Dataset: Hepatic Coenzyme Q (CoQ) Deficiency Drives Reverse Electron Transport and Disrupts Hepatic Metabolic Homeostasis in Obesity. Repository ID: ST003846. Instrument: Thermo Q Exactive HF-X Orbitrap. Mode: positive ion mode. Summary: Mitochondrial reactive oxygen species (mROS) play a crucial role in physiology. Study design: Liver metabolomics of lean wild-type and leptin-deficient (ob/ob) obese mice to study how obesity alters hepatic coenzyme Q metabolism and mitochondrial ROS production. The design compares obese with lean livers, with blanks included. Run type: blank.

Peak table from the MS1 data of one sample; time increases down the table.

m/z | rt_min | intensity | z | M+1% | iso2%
95.061 | 6.97 | 1.2e4 | - | - | -
188.092 | 6.97 | 1.2e4 | - | - | -
570.848 | 6.97 | 1.2e4 | - | - | -
182.191 | 6.97 | 1.2e4 | - | - | -
101.060 | 6.97 | 1.1e4 | - | - | -
177.981 | 6.97 | 1.0e4 | - | - | -
222.079 | 6.97 | 1.0e4 | - | - | -
344.153 | 6.97 | 9.8e3 | - | - | -
326.844 | 6.99 | 2.5e4 | - | - | -
276.196 | 6.99 | 2.1e4 | - | - | -
164.991 | 6.99 | 2.1e4 | - | - | -
416.374 | 7.01 | 1.2e4 | - | - | -
130.958 | 7.01 | 9.1e3 | - | - | -
236.917 | 7.03 | 3.6e4 | - | - | -
209.102 | 7.03 | 1.2e4 | - | - | -
225.196 | 7.03 | 1.2e4 | - | - | -
148.095 | 7.03 | 1.1e4 | - | - | -
325.144 | 7.03 | 1.1e4 | - | - | -
328.989 | 7.03 | 1.0e4 | - | - | -
390.260 | 7.03 | 9.0e3 | - | - | -
109.102 | 7.03 | 8.6e3 | - | - | -
134.118 | 7.03 | 8.5e3 | - | - | -
324.846 | 7.06 | 4.0e4 | - | - | -
278.938 | 7.06 | 2.4e4 | - | - | -
343.004 | 7.06 | 2.1e4 | - | - | -
394.301 | 7.06 | 1.9e4 | - | - | -
97.065 | 7.06 | 9.6e3 | - | - | -
474.805 | 7.06 | 8.4e3 | - | - | -
261.110 | 7.08 | 2.6e4 | - | - | -
257.073 | 7.08 | 1.2e4 | - | - | -
251.047 | 7.08 | 1.1e4 | - | - | -
166.134 | 7.08 | 9.3e3 | - | - | -
72.045 | 7.08 | 8.2e3 | - | - | -
268.999 | 7.08 | 7.7e3 | - | - | -
322.848 | 7.10 | 3.4e4 | - | - | -
255.075 | 7.10 | 2.5e4 | - | - | -
114.114 | 7.10 | 9.9e3 | - | - | -
115.088 | 7.10 | 9.2e3 | - | - | -
136.112 | 7.10 | 9.0e3 | - | - | -
157.098 | 7.10 | 8.3e3 | - | - | -
